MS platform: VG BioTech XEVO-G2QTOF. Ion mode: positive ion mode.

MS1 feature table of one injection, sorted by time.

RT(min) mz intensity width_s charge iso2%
6.92 406.280 1.4e2 3 - -
6.93 648.212 2.8e2 4 - -
6.93 199.131 2.3e2 2 - -
6.93 130.051 1.6e2 3 - -
6.93 309.226 1.2e2 3 - -
6.94 441.308 5.1e2 2 - -
6.94 455.283 2.0e2 2 - -
6.94 171.140 1.9e2 2 - -
6.94 147.078 1.3e2 2 - -
6.94 181.120 2.6e2 6 - -
6.94 211.167 2.3e2 3 - -
6.94 741.274 1.4e2 2 1 -
6.95 676.280 3.5e2 2 - -
6.95 439.241 1.6e2 3 - -
6.95 675.281 3.9e2 2 - -
6.95 449.109 1.8e2 6 - -
6.95 301.282 1.6e2 2 - -
6.95 528.182 1.5e2 4 - -
6.95 455.272 1.4e2 4 - -
6.95 535.239 1.8e2 6 - -
6.95 169.973 1.4e2 4 - -
6.95 188.954 1.2e2 2 - -
6.96 158.153 3.4e2 3 - -
6.96 111.521 2.1e2 6 - -
6.96 211.170 1.6e2 3 - -
6.99 130.048 2.1e2 3 - -
6.99 188.957 2.0e2 3 - -
6.99 102.033 1.9e2 2 - -
6.99 217.198 1.9e2 4 - -
6.99 677.266 3.7e2 5 - -
6.99 224.162 2.4e2 7 - -
6.99 149.130 1.8e2 4 - -
6.99 199.987 1.5e2 5 - -
6.99 182.962 1.3e2 4 - -
7.00 251.135 1.8e2 1 - -
7.00 158.002 5.2e2 13 - -
7.00 158.156 1.6e2 1 - -
7.00 295.221 1.6e2 5 - -
7.00 167.142 1.6e2 4 - -
7.00 197.153 1.4e2 2 - -
7.00 165.983 1.3e2 3 - -
7.00 149.930 1.2e2 3 - -
7.01 158.961 5.4e2 14 - -
7.01 90.506 2.9e2 2 - -
7.01 648.231 1.9e2 2 - -
7.01 190.959 2.0e2 2 - -
7.01 102.012 1.6e2 5 - -
7.02 528.196 2.1e2 2 - -
7.03 509.184 2.4e2 1 - -
7.03 209.153 1.3e2 2 - -
7.03 139.985 3.0e2 2 - -
7.03 441.294 1.4e2 3 - -
7.03 186.959 1.3e2 1 - -
7.03 113.058 1.3e2 3 - -
7.03 522.259 1.7e2 2 - -
7.04 110.020 3.7e2 3 - -
7.04 199.170 2.2e2 2 - -
7.04 128.950 1.3e2 2 - -
7.04 423.282 3.2e2 1 - -
7.04 324.216 3.2e2 3 - -
7.04 183.140 3.0e2 1 - -
7.04 163.043 2.7e2 2 - -
7.04 579.181 1.3e2 2 - -
7.05 527.174 1.6e2 4 - -
7.05 677.265 1.3e2 2 - -
7.05 112.519 1.5e2 8 - -
7.05 153.126 1.2e2 2 - -
7.05 167.142 2.4e2 1 - -
7.05 540.288 1.5e2 3 - -
7.05 143.035 1.4e2 2 - -
7.05 558.248 1.4e2 1 - -
7.06 522.267 2.4e2 2 - -
7.06 423.289 5.0e2 3 - -
7.06 424.300 1.8e2 2 - -
7.06 441.301 1.5e2 3 - -
7.06 251.203 1.5e2 2 - -
7.06 509.164 1.4e2 2 - -
7.07 527.191 4.1e2 5 - -
7.07 190.958 2.4e2 3 - -
7.07 165.125 1.4e2 2 - -
7.08 449.108 1.8e2 2 - -
7.08 183.136 1.8e2 7 - -
7.08 147.117 1.6e2 2 - -
7.08 112.516 1.4e2 2 - -
7.08 130.048 1.4e2 3 - -
7.08 141.984 1.8e2 1 - -
7.08 178.992 1.3e2 2 - -
7.09 423.285 2.5e2 3 - -
7.09 449.102 2.5e2 2 - -
7.09 149.930 2.0e2 3 - -
7.09 521.273 1.7e2 1 - -
7.09 184.983 3.1e2 2 - -
7.09 90.504 2.4e2 5 - -
7.09 211.170 1.5e2 8 - -
7.09 648.209 3.2e2 2 - -
7.09 130.967 2.4e2 2 - -
7.09 539.277 2.2e2 1 - -
7.09 528.186 1.4e2 2 - -
7.10 130.011 2.3e2 2 - -
7.10 540.267 2.2e2 3 - -
7.10 102.012 1.4e2 5 - -
7.10 111.518 2.5e2 1 - -
7.10 143.041 2.0e2 1 - -
7.10 223.987 1.4e2 1 - -
7.11 163.038 4.2e2 3 - -
7.11 140.996 1.7e2 2 - -
7.11 483.205 1.9e2 2 - -
7.12 158.005 3.0e2 2 - -
7.12 186.981 1.4e2 1 - -
7.12 195.994 1.8e2 1 - -
7.12 355.103 1.7e2 2 - -
7.12 171.152 1.5e2 4 - -
7.12 142.125 1.5e2 2 - -
7.13 549.216 1.5e2 3 - -
7.13 113.059 1.4e2 1 - -
7.13 184.985 3.5e2 6 - -
7.14 542.223 1.6e2 3 - -
7.14 527.198 2.9e2 3 - -
7.14 184.990 1.9e2 3 - -
7.14 113.019 1.7e2 2 - -
7.17 529.197 2.8e2 2 - -
7.17 153.126 2.2e2 3 - -
7.17 537.213 1.6e2 3 - -
7.17 169.977 1.8e2 3 - -
7.18 163.044 2.2e2 3 - -
7.18 188.955 1.9e2 3 - -
7.18 589.211 3.1e2 4 - -
7.18 648.228 1.6e2 1 - -
7.18 251.131 1.4e2 1 - -
7.19 224.168 2.8e2 2 - -
7.19 530.198 2.0e2 2 - -
7.19 199.174 1.7e2 1 - -
7.19 112.520 1.9e2 3 - -
7.20 143.038 1.7e2 5 - -
7.20 190.959 1.3e2 1 - -
7.20 147.928 1.2e2 7 - -
7.20 199.170 1.9e2 3 - -
7.20 157.995 1.8e2 2 - -
7.20 143.040 1.6e2 1 - -
7.20 186.959 1.3e2 2 - -
7.20 186.954 2.0e2 5 - -
7.21 449.099 2.0e2 2 - -
7.21 188.962 1.3e2 1 - -
7.22 211.167 1.4e2 1 - -
7.22 537.224 1.3e2 1 - -
7.22 111.521 2.2e2 2 - -
7.22 167.144 1.7e2 1 - -
7.23 523.213 2.1e2 4 - -
7.23 253.210 1.5e2 4 - -
7.23 530.311 1.5e2 2 - -
7.23 511.197 1.4e2 4 - -
7.23 527.193 4.3e2 5 - -
7.23 90.503 2.5e2 3 - -
7.23 139.991 1.8e2 2 - -
7.23 467.240 5.4e2 2 - -
7.23 171.147 1.4e2 2 - -
7.23 148.057 1.2e2 2 - -
7.24 149.132 1.9e2 2 - -
7.24 253.218 1.6e2 4 - -
7.25 223.987 1.3e2 3 - -
7.25 130.008 3.6e2 2 - -
7.25 153.127 1.7e2 3 - -
7.25 130.048 1.3e2 5 - -
7.25 130.969 1.3e2 2 - -
7.26 251.134 2.6e2 1 - -
7.26 160.096 2.3e2 1 - -
7.26 509.180 2.1e2 3 - -
7.26 142.124 2.1e2 2 - -
7.26 113.014 1.8e2 2 - -
7.26 154.988 1.3e2 1 - -
7.26 140.994 1.2e2 3 - -
7.26 525.229 1.2e2 2 - -
7.26 149.128 1.8e2 2 - -
7.26 171.144 1.2e2 1 - -
7.26 467.247 3.2e2 2 - -
7.26 190.959 2.2e2 2 - -
7.26 293.212 1.4e2 4 - -
7.26 171.991 1.2e2 5 - -
7.27 467.235 2.2e2 1 - -
7.27 153.132 2.1e2 1 - -
7.27 90.505 1.4e2 1 - -
7.28 90.507 2.6e2 2 - -
7.28 139.988 3.0e2 2 - -
7.28 141.983 1.6e2 3 - -
7.28 649.212 1.3e2 1 - -
7.29 153.126 1.3e2 1 - -
7.29 158.963 3.3e2 2 - -
7.29 167.141 2.4e2 1 - -
7.29 199.166 2.1e2 3 - -
7.29 156.989 1.7e2 2 - -
7.29 269.213 1.6e2 1 - -
7.29 130.965 1.6e2 7 - -
7.29 211.167 1.4e2 1 - -
7.29 102.011 1.3e2 2 - -
7.30 110.020 2.8e2 1 - -
7.30 449.109 2.6e2 1 - -
7.30 112.520 1.5e2 5 - -
7.30 143.041 1.2e2 3 - -
7.30 90.503 1.2e2 4 - -
7.30 527.195 2.8e2 2 - -
7.30 625.162 1.5e2 1 - -
7.31 355.102 1.9e2 1 - -
7.31 147.931 1.6e2 4 - -
7.31 443.315 1.5e2 2 - -
7.31 251.199 1.4e2 2 - -
7.31 228.266 1.3e2 1 - -
7.31 182.983 1.2e2 4 - -
7.31 689.357 2.3e2 3 - -
7.31 169.979 1.5e2 4 - -
7.31 140.997 1.4e2 3 - -
7.31 442.308 1.2e2 1 - -
7.32 441.304 2.5e2 4 - -
7.32 690.347 1.3e2 2 - -
7.35 158.008 2.6e2 3 - -
7.35 128.950 1.5e2 6 - -
7.36 648.220 2.0e2 3 - -
7.36 609.163 1.5e2 1 - -
7.36 169.974 1.4e2 1 - -
7.36 499.226 2.4e2 5 1 -
7.36 224.158 2.1e2 5 - -
7.36 190.954 2.0e2 3 - -
7.36 186.955 2.0e2 2 - -
7.36 185.152 1.5e2 3 - -
7.37 158.962 3.0e2 2 - -
7.37 527.205 2.0e2 1 - -
7.37 355.099 1.9e2 3 - -
7.38 635.321 2.9e2 2 - -
7.38 184.982 2.3e2 3 - -
7.38 153.128 1.9e2 4 - -
7.38 90.505 3.6e2 2 - -
7.38 648.227 2.2e2 1 - -
7.38 199.168 1.6e2 7 - -
7.38 141.981 1.2e2 3 - -
7.39 156.991 2.0e2 1 - -
7.39 648.207 1.5e2 2 - -
7.39 251.202 2.1e2 3 - -
7.39 691.369 2.1e2 6 - -
7.39 223.989 1.7e2 2 - -
7.40 147.932 1.8e2 3 - -
7.40 531.203 2.8e2 2 - -
7.40 224.169 2.2e2 2 - -
7.40 112.516 1.7e2 6 - -
7.40 102.014 1.4e2 3 - -
7.40 184.986 4.2e2 2 - -
7.40 449.111 1.9e2 7 - -
7.41 130.008 3.2e2 2 - -
7.41 111.520 3.5e2 2 - -
7.42 691.361 1.8e2 2 - -
7.42 251.135 1.6e2 2 - -
7.42 186.978 2.0e2 1 - -
7.43 465.231 3.5e2 4 1 -
7.43 112.519 1.2e2 1 - -
7.43 509.175 2.0e2 3 - -
7.43 188.959 1.6e2 8 - -
7.43 102.009 1.4e2 5 - -
7.43 139.990 1.3e2 1 - -
7.44 527.195 2.5e2 4 - -
7.45 169.977 1.4e2 8 - -
7.45 184.983 2.7e2 5 - -
7.45 512.286 1.8e2 5 - -
7.45 113.015 1.7e2 9 - -
7.45 150.026 1.6e2 3 - -
7.46 130.007 3.0e2 8 - -
7.46 90.505 2.1e2 5 - -
7.46 111.523 1.6e2 3 - -
7.46 450.221 1.3e2 4 - -
7.47 450.235 5.2e2 4 1 -
7.47 648.200 2.5e2 5 - -
7.47 484.273 2.3e2 4 - -
7.47 131.532 1.5e2 5 - -
7.47 143.038 1.4e2 4 - -
7.48 512.306 5.6e2 4 - -
7.48 505.198 4.3e2 5 1 -
7.48 421.276 2.5e2 4 - -
7.51 158.002 4.9e2 15 - -
7.51 519.250 3.9e2 4 - -
7.51 90.508 2.8e2 4 - -
7.51 387.178 2.6e2 3 - -
7.51 186.984 2.0e2 4 - -
7.51 113.018 1.7e2 5 - -
7.51 171.152 1.4e2 6 - -
7.51 393.284 1.3e2 4 - -
7.51 538.257 2.1e2 6 - -
7.51 153.125 1.7e2 5 - -
7.51 112.518 1.7e2 4 - -
7.51 163.034 1.5e2 3 - -
7.51 509.185 1.4e2 5 - -
7.52 147.932 1.7e2 4 - -
7.53 190.953 1.5e2 2 - -
7.53 223.987 2.4e2 5 - -
7.53 387.182 2.8e2 1 - -
7.54 184.986 3.9e2 8 - -
7.54 90.505 3.0e2 4 - -
7.54 295.224 1.5e2 2 - -
7.54 171.137 1.5e2 4 - -
7.55 527.191 2.6e2 7 - -
7.55 141.982 1.8e2 2 - -
7.55 142.124 1.7e2 4 - -
7.55 186.982 1.9e2 2 - -
7.55 111.519 1.9e2 5 - -
7.55 91.502 1.8e2 2 - -
7.55 130.967 1.7e2 3 - -
7.55 165.982 1.6e2 2 - -
7.55 171.148 1.3e2 2 - -
7.55 156.990 2.3e2 2 - -
7.55 251.200 1.3e2 3 - -
7.56 224.165 3.5e2 3 - -
7.57 182.960 1.3e2 4 - -
7.57 149.930 2.5e2 2 - -
7.57 355.105 1.5e2 4 - -
7.58 190.958 1.9e2 6 - -
7.58 153.129 1.9e2 2 - -
7.58 112.518 1.7e2 2 - -
7.58 102.013 1.7e2 2 - -
7.58 184.983 3.4e2 3 - -
7.58 316.280 2.3e2 2 - -
7.58 113.018 1.6e2 2 - -
7.58 186.954 1.5e2 3 - -
7.58 181.160 1.4e2 3 - -
7.58 185.156 1.2e2 2 - -
7.59 527.178 1.3e2 4 - -
7.59 163.039 3.6e2 2 - -
7.59 648.198 1.5e2 1 - -
7.59 195.995 1.4e2 2 - -
7.59 109.099 1.3e2 1 - -
7.60 147.930 1.3e2 3 - -
7.60 199.030 1.3e2 1 - -
7.60 130.049 2.1e2 1 - -
7.61 139.987 3.2e2 5 - -
7.61 143.040 1.4e2 3 - -
7.61 507.207 2.0e2 2 - -
7.61 158.967 1.4e2 1 - -
7.61 128.949 1.2e2 5 - -
7.61 224.167 2.3e2 4 - -
7.61 131.534 1.3e2 4 - -
7.62 507.197 1.5e2 3 - -
7.62 295.229 1.5e2 3 - -
7.62 223.989 2.1e2 3 - -
7.63 507.222 1.5e2 1 - -
7.63 186.981 2.4e2 1 - -
7.63 251.139 1.5e2 2 - -
7.63 251.205 1.4e2 4 - -
7.63 171.148 1.4e2 2 - -
7.64 156.991 2.0e2 3 - -
7.64 281.246 1.6e2 3 - -
7.64 160.096 1.6e2 2 - -
7.64 111.523 2.3e2 1 - -
7.64 90.508 1.8e2 7 - -
7.64 527.185 1.7e2 3 - -
7.64 186.978 1.6e2 9 - -
7.65 224.162 2.8e2 3 - -
7.65 147.933 1.3e2 3 - -
7.65 160.100 1.2e2 4 - -
7.65 158.962 3.8e2 4 - -
7.65 648.207 2.4e2 9 - -
7.65 140.994 1.6e2 3 - -
7.66 149.931 1.8e2 6 - -
7.66 449.118 1.5e2 8 - -
7.66 295.222 1.4e2 4 - -
7.68 110.019 3.5e2 2 - -
7.68 648.221 2.7e2 3 - -
7.68 111.520 2.7e2 4 - -
7.68 355.105 2.0e2 7 - -
7.68 130.966 2.0e2 15 - -
7.68 509.191 1.6e2 7 - -
7.68 184.993 1.5e2 4 - -
7.68 130.003 1.3e2 4 - -
7.70 594.190 2.3e2 6 - -
7.70 147.928 1.8e2 12 - -
7.70 253.219 1.4e2 4 - -
7.72 316.103 4.7e2 5 - -
7.72 1038.425 4.5e2 6 - -
7.72 308.114 4.0e2 5 - -
7.72 475.168 2.5e2 5 - -
7.72 580.184 2.4e2 6 2 -
7.72 593.103 2.4e2 6 - -
7.72 533.221 2.0e2 6 - -
7.72 610.141 1.7e2 5 - -
7.72 148.060 1.6e2 9 - -
7.72 295.231 1.6e2 5 - -
7.72 1061.339 1.6e2 5 - -
7.72 1045.345 1.6e2 5 - -
7.72 542.225 1.4e2 7 - -
7.72 553.213 1.2e2 6 - -
7.73 304.572 5.6e2 8 - -
7.73 556.255 5.1e2 6 - -
7.73 345.601 4.4e2 6 - -
7.73 455.276 3.6e2 5 - -
7.73 305.570 3.1e2 5 - -
7.73 475.179 2.8e2 6 - -
7.73 608.143 2.6e2 5 - -
7.73 542.697 2.1e2 4 - -
7.73 346.599 2.0e2 6 2 -
7.73 512.152 1.8e2 6 - -
7.73 595.259 1.7e2 5 - -
7.73 533.179 1.6e2 5 - -
7.73 1048.850 1.3e2 5 - -
7.75 467.244 4.3e2 4 - -
7.76 269.210 2.1e2 6 - -
7.76 186.982 1.8e2 5 - -
